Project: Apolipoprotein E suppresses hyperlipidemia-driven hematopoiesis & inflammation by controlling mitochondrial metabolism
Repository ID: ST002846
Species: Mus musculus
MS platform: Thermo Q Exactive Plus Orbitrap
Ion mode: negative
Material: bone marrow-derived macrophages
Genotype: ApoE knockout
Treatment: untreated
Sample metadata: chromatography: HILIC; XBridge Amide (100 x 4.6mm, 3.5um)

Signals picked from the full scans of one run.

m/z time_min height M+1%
140.6111 10.89 1.5e5 -
674.0420 10.91 1.0e6 -
715.5446 10.91 7.2e5 -
469.0574 10.91 4.5e5 -
550.9874 10.91 4.5e5 -
768.0263 10.91 4.0e5 -
304.8763 10.91 3.7e5 -
636.0462 10.91 3.3e5 -
223.7090 10.91 3.0e5 -
492.9908 10.91 2.8e5 -
223.1414 10.91 2.7e5 -
306.1265 10.91 2.7e5 -
410.9877 10.91 2.6e5 -
632.9844 10.91 2.6e5 -
387.3025 10.91 2.3e5 -
122.0225 10.91 1.8e5 -
388.6030 10.91 1.8e5 -
385.4618 10.91 1.6e5 -
64.8082 10.91 1.0e5 -
140.9983 10.94 9.3e5 -
469.0020 10.94 6.5e5 -
744.0182 10.94 4.9e5 -
140.2407 10.94 4.0e5 -
468.9854 10.94 3.0e5 -
387.2380 10.94 1.9e5 -
88.5639 10.94 1.7e5 -
304.9604 10.94 1.7e5 -
386.2308 10.94 1.7e5 -
88.5626 10.94 1.4e5 -
79.5632 10.94 1.1e5 -
223.0110 10.97 1.0e6 -
223.0055 10.97 5.5e5 -
574.9951 10.97 4.1e5 -
141.0539 10.97 3.7e5 -
197.0487 10.97 2.4e5 -
686.5233 10.97 2.1e5 -
135.0200 10.97 2.0e5 -
116.0352 10.97 1.5e5 -
222.6718 11.00 2.3e5 -
292.0026 11.00 1.5e5 -
305.1699 11.02 4.2e5 -
141.0424 11.02 3.6e5 -
387.0671 11.02 2.5e5 -
307.1148 11.02 2.0e5 -
141.8015 11.05 3.9e5 -
739.0036 11.05 3.2e5 -
223.1432 11.05 2.1e5 -
387.3068 11.05 1.7e5 -
305.0467 11.08 6.6e5 -
824.0579 11.08 6.2e5 -
141.3662 11.08 5.7e5 -
728.5479 11.08 4.8e5 -
472.0376 11.08 4.7e5 -
656.9989 11.08 3.8e5 -
304.9946 11.08 3.7e5 -
851.5549 11.08 3.5e5 -
303.9242 11.08 2.9e5 -
141.0469 11.08 2.6e5 -
121.0316 11.08 2.1e5 -
691.1907 11.08 1.8e5 -
850.0302 11.08 1.6e5 -
62.1870 11.08 1.2e5 -
417.0370 11.08 1.0e5 -
769.5513 11.11 5.7e5 -
687.5471 11.11 4.3e5 -
810.5527 11.11 4.3e5 56
727.0230 11.11 3.9e5 -
386.7516 11.11 2.0e5 -
468.7556 11.11 1.7e5 -
137.7604 11.11 1.4e5 -
76.2577 11.13 5.5e5 -
427.0191 11.13 4.6e5 -
140.8952 11.13 3.1e5 -
744.5184 11.13 3.0e5 -
770.0527 11.13 2.6e5 -
867.0251 11.13 2.3e5 -
768.5287 11.13 2.0e5 -
785.5229 11.13 1.8e5 -
345.0161 11.16 6.4e5 -
305.1650 11.16 4.4e5 -
509.0218 11.16 4.0e5 -
387.2287 11.16 3.1e5 -
469.3007 11.16 1.9e5 -
387.0744 11.16 1.5e5 -
97.0265 11.16 1.4e5 -
140.9741 11.19 6.2e5 -
839.0537 11.19 5.4e5 -
550.9873 11.19 4.6e5 -
809.0263 11.19 3.4e5 -
662.0140 11.19 2.5e5 -
181.0095 11.19 2.3e5 -
305.2145 11.19 2.1e5 -
263.0127 11.21 5.3e5 -
674.5436 11.21 4.9e5 -
604.0155 11.21 2.5e5 -
813.0194 11.21 1.9e5 -
773.0035 11.21 1.8e5 -
223.1085 11.24 4.4e5 -
143.0233 11.24 3.1e5 -
593.0219 11.24 3.1e5 -
650.0151 11.24 1.8e5 -
212.0902 11.24 1.5e5 -
198.0750 11.24 1.5e5 -
140.9546 11.27 1.0e6 -
141.0370 11.27 9.7e5 -
140.9963 11.27 7.1e5 -
703.0166 11.27 4.3e5 -
304.8768 11.27 3.2e5 -
222.9819 11.27 2.0e5 -
511.0172 11.27 1.6e5 -
140.6732 11.30 7.0e5 -
141.0644 11.30 5.7e5 -
141.0787 11.32 1.1e6 -
564.0289 11.32 8.8e5 -
236.9992 11.32 7.0e5 -
646.0336 11.32 6.0e5 -
728.0373 11.32 5.7e5 -
321.0806 11.32 5.5e5 -
319.0026 11.32 4.3e5 -
125.0434 11.32 2.8e5 -
401.0059 11.32 2.2e5 -
322.0006 11.32 1.9e5 -
445.1872 11.32 1.7e5 -
401.1310 11.32 1.6e5 -
141.0512 11.32 1.5e5 -
238.9940 11.35 7.1e5 -
154.0120 11.35 6.4e5 -
141.0348 11.35 5.6e5 -
99.0063 11.35 3.0e5 -
115.0037 11.35 2.8e5 -
120.0166 11.35 1.8e5 -
333.9926 11.35 1.5e5 -
283.0289 11.35 1.1e5 -
331.0140 11.38 2.0e5 -
135.0201 11.38 1.5e5 -
413.0170 11.38 1.5e5 -
211.9709 11.38 1.4e5 -
215.0325 11.41 6.1e5 14
267.0906 11.41 5.8e5 10
251.9892 11.41 1.9e5 -
144.0668 11.41 1.7e5 -
158.9105 11.41 1.6e5 -
201.0202 11.41 1.2e5 -
497.9988 11.41 1.1e5 -
89.0440 11.41 1.0e5 -
339.1118 11.41 9.9e4 -
140.9844 11.41 9.3e4 -
318.0690 11.41 7.1e4 -
241.0306 11.43 7.5e5 -
415.1034 11.43 3.7e5 -
197.0487 11.43 3.7e5 -
85.0298 11.43 3.7e5 -
217.0118 11.43 2.8e5 -
180.0416 11.43 2.8e5 -
243.0275 11.43 2.8e5 -
351.1121 11.43 2.4e5 -
307.0676 11.43 2.3e5 -
367.0893 11.43 2.3e5 20
295.0857 11.43 2.1e5 -
303.0347 11.43 1.9e5 -
297.1013 11.43 1.9e5 -
222.0299 11.43 1.9e5 -
197.0932 11.43 1.9e5 -
437.0852 11.43 1.8e5 -
403.0662 11.43 1.6e5 -
385.0997 11.43 1.5e5 -
227.0652 11.43 1.4e5 -
421.0767 11.43 1.3e5 -
395.1501 11.43 1.3e5 -
177.0406 11.43 1.3e5 -
137.0279 11.43 1.3e5 -
337.0965 11.43 1.2e5 -
283.0855 11.43 1.2e5 -
186.0384 11.43 1.1e5 -
379.0870 11.43 1.0e5 -
257.0076 11.43 9.9e4 -
293.9739 11.43 8.8e4 -
362.1280 11.43 7.4e4 -
323.1170 11.43 7.3e4 -
239.1037 11.43 6.4e4 -
338.1280 11.43 6.1e4 -
405.0626 11.43 6.1e4 -
378.9562 11.43 5.5e4 -
259.0043 11.43 4.5e4 -
120.0166 11.46 2.9e5 16
91.0302 11.46 2.6e5 -
281.0519 11.46 2.2e5 -
301.1408 11.46 1.8e5 -
299.0065 11.46 1.8e5 -
200.0543 11.46 1.7e5 -
343.0444 11.46 1.7e5 -
126.0561 11.46 8.9e4 -
104.0353 11.46 8.5e4 -
247.9711 11.46 7.7e4 -
335.1285 11.46 7.1e4 -
201.0381 11.46 7.0e4 -
141.0474 11.46 7.0e4 -
366.1230 11.46 6.4e4 -
242.1035 11.46 6.0e4 -
160.9075 11.46 6.0e4 -
141.1072 11.46 4.4e4 -
406.1656 11.46 4.3e4 -
76.9702 11.46 4.1e4 -
473.3111 11.46 3.8e4 -
365.0323 11.46 3.3e4 -
215.0149 11.49 8.4e5 -
308.0990 11.49 5.8e5 24
376.1021 11.49 3.5e5 21
143.9916 11.49 2.5e5 -
180.0378 11.49 2.5e5 -
422.1495 11.49 1.9e5 -
160.0613 11.49 1.8e5 -
159.0666 11.49 1.4e5 -
390.1022 11.49 1.4e5 -
412.0842 11.49 1.0e5 -
330.0810 11.49 9.7e4 -
272.0539 11.49 8.7e4 -
268.1303 11.49 7.7e4 -
142.0516 11.49 4.1e4 -
323.0447 11.52 2.9e5 23
168.0667 11.52 2.3e5 -
163.0248 11.52 1.8e5 -
381.0095 11.52 1.0e5 -
137.0279 11.52 8.8e4 -
458.1050 11.52 7.5e4 -
299.0625 11.52 6.1e4 -
425.0582 11.52 5.6e4 -
65.9985 11.52 4.0e4 -
239.9977 11.52 3.9e4 -
181.0349 11.54 1.9e5 -
254.9613 11.54 1.4e5 -
250.0933 11.54 8.9e4 -
133.0522 11.54 8.9e4 -
310.1411 11.54 8.8e4 -
264.1088 11.54 8.3e4 -
120.0567 11.54 5.7e4 -
274.1044 11.54 5.6e4 -
117.0014 11.54 5.5e4 -
306.0765 11.54 5.3e4 -
128.0718 11.54 4.9e4 -
296.9529 11.54 4.5e4 -
242.0343 11.54 4.1e4 -
234.0983 11.54 3.8e4 -
140.2397 11.57 8.2e4 -
60.0198 11.57 7.2e4 -
181.0423 11.57 6.5e4 -
372.1787 11.57 4.4e4 -
154.0623 11.60 9.0e5 -
145.0616 11.60 2.8e5 -
254.9912 11.60 1.3e5 -
386.0336 11.60 8.6e4 -
256.0593 11.63 6.3e4 -
61.0203 11.63 4.6e4 -
247.0936 11.66 5.9e5 13
124.0075 11.66 2.2e5 -
269.0755 11.66 2.1e5 -
119.0304 11.66 7.5e4 -
351.0789 11.66 7.4e4 -
348.1337 11.66 4.4e4 -
140.9723 11.68 5.1e5 -
346.0562 11.68 3.1e5 11
258.0384 11.68 2.7e5 -
279.0933 11.68 7.0e4 -
280.0205 11.68 6.8e4 -
158.9946 11.68 6.5e4 -
396.1153 11.68 6.3e4 -
428.0595 11.68 6.2e4 -
191.1080 11.68 5.8e4 -
145.0869 11.68 4.1e4 -
233.9242 11.68 3.6e4 -
158.9112 11.71 1.2e5 -
127.0513 11.71 7.4e4 -
140.0358 11.71 3.8e4 -
137.0246 11.71 3.7e4 -
141.0386 11.74 1.6e5 -
304.1152 11.74 1.5e5 -
85.0047 11.74 1.5e5 -
217.0830 11.74 1.1e5 -
152.0027 11.74 5.2e4 -
141.0432 11.74 5.0e4 -
326.0971 11.74 3.5e4 -
83.0254 11.77 6.8e5 -
321.1307 11.77 4.1e5 12
149.0091 11.77 3.0e5 -
252.9941 11.77 1.3e5 -
146.9656 11.77 7.6e4 -
436.1576 11.77 6.1e4 -
239.0650 11.77 4.7e4 -
274.9761 11.80 1.1e5 -
140.9743 11.80 8.9e4 -
356.9803 11.80 6.4e4 -
199.1705 11.80 4.4e4 -
225.0994 11.82 8.6e5 10
158.9111 11.82 9.5e4 -
119.0306 11.82 7.6e4 -
440.1329 11.82 6.9e4 -
125.8995 11.82 5.4e4 -
156.0435 11.82 4.0e4 -
114.9206 11.82 3.6e4 -
155.0323 11.82 3.5e4 -
170.9913 11.85 4.1e5 -
118.0511 11.85 3.5e5 -
219.5627 11.85 2.6e5 25
389.1183 11.85 1.9e5 -
140.9568 11.85 1.9e5 -
277.0962 11.85 1.9e5 -
170.0465 11.85 9.5e4 -
558.0662 11.85 7.1e4 -
236.0777 11.85 4.3e4 -
304.1071 11.85 4.3e4 -
275.0181 11.85 4.2e4 -
471.1217 11.85 4.1e4 -
335.0130 11.85 3.9e4 -
193.0354 11.85 3.7e4 -
123.0565 11.85 3.5e4 -
171.0066 11.88 7.8e5 -
374.0769 11.88 2.3e5 -
203.0674 11.88 2.0e5 -
253.0094 11.88 1.2e5 -
114.9364 11.88 1.1e5 -
294.0832 11.88 8.7e4 -
225.0492 11.88 7.1e4 -
365.0740 11.88 6.1e4 -
60.0197 11.88 5.0e4 -
185.0569 11.88 4.9e4 -
431.0982 11.88 4.4e4 -
165.0407 11.88 4.3e4 -
296.0256 11.88 4.0e4 -
142.9959 11.88 3.3e4 -
192.9731 11.88 3.2e4 -
396.0591 11.91 6.9e4 -
125.9003 11.94 1.0e5 -
184.0382 11.94 4.0e4 -
239.1151 11.94 3.9e4 -
158.9117 11.97 1.2e5 -
114.9363 11.97 1.1e5 -
310.9949 11.97 6.1e4 -
233.0779 11.97 5.7e4 -
312.9919 11.97 4.7e4 -
413.0533 11.97 4.4e4 -
170.9789 11.97 4.4e4 -
146.9830 11.97 3.7e4 -
171.0412 11.99 1.7e5 -
94.9251 11.99 1.6e5 -
128.0101 11.99 9.0e4 -
189.0519 11.99 8.2e4 -
316.1156 11.99 7.8e4 -
211.0336 11.99 7.6e4 -
217.0486 11.99 7.6e4 -
119.0388 11.99 7.5e4 -
363.0519 11.99 6.4e4 -
346.1181 11.99 4.3e4 -
92.9280 12.02 2.6e5 -
119.9470 12.02 2.2e5 -
60.0180 12.02 9.9e4 -
121.9439 12.02 7.0e4 -
429.0589 12.02 4.7e4 -
154.0372 12.02 4.2e4 -
451.1228 12.02 3.7e4 -
361.0553 12.05 1.5e5 -
135.0303 12.05 7.6e4 -
61.0203 12.05 5.0e4 -
320.0479 12.05 4.3e4 -
242.0343 12.05 4.2e4 -
373.0032 12.05 3.6e4 -
140.8954 12.05 3.6e4 -
293.0286 12.08 8.8e5 10
141.0635 12.08 2.9e5 -
397.0318 12.08 6.9e4 -
399.0291 12.08 4.6e4 -
137.0278 12.08 3.9e4 -
297.0221 12.08 3.7e4 -
227.0594 12.11 5.8e4 -
243.0460 12.11 5.6e4 -
418.0935 12.11 4.7e4 -
371.0062 12.14 6.4e4 -
273.0566 12.14 5.5e4 -
274.1043 12.14 5.5e4 -
94.0299 12.14 3.7e4 -
744.1089 12.17 2.5e5 29
275.0359 12.17 2.0e5 -
540.0539 12.17 1.9e5 21
198.9904 12.17 1.3e5 -
405.0324 12.17 1.2e5 -
371.1053 12.17 1.1e5 -
398.1050 12.17 8.9e4 -
300.0678 12.17 8.4e4 -
259.0410 12.17 5.8e4 -
645.0821 12.17 4.6e4 -
760.0852 12.17 3.8e4 -
139.0233 12.17 3.7e4 -
313.0520 12.17 3.7e4 -
400.1020 12.17 3.7e4 -
177.0922 12.17 3.3e4 -
277.0073 12.20 5.4e5 9
302.5338 12.20 4.9e5 22
174.9539 12.20 3.2e5 -
628.0594 12.20 3.0e5 25
119.0394 12.20 7.3e4 -
427.0144 12.20 5.6e4 -
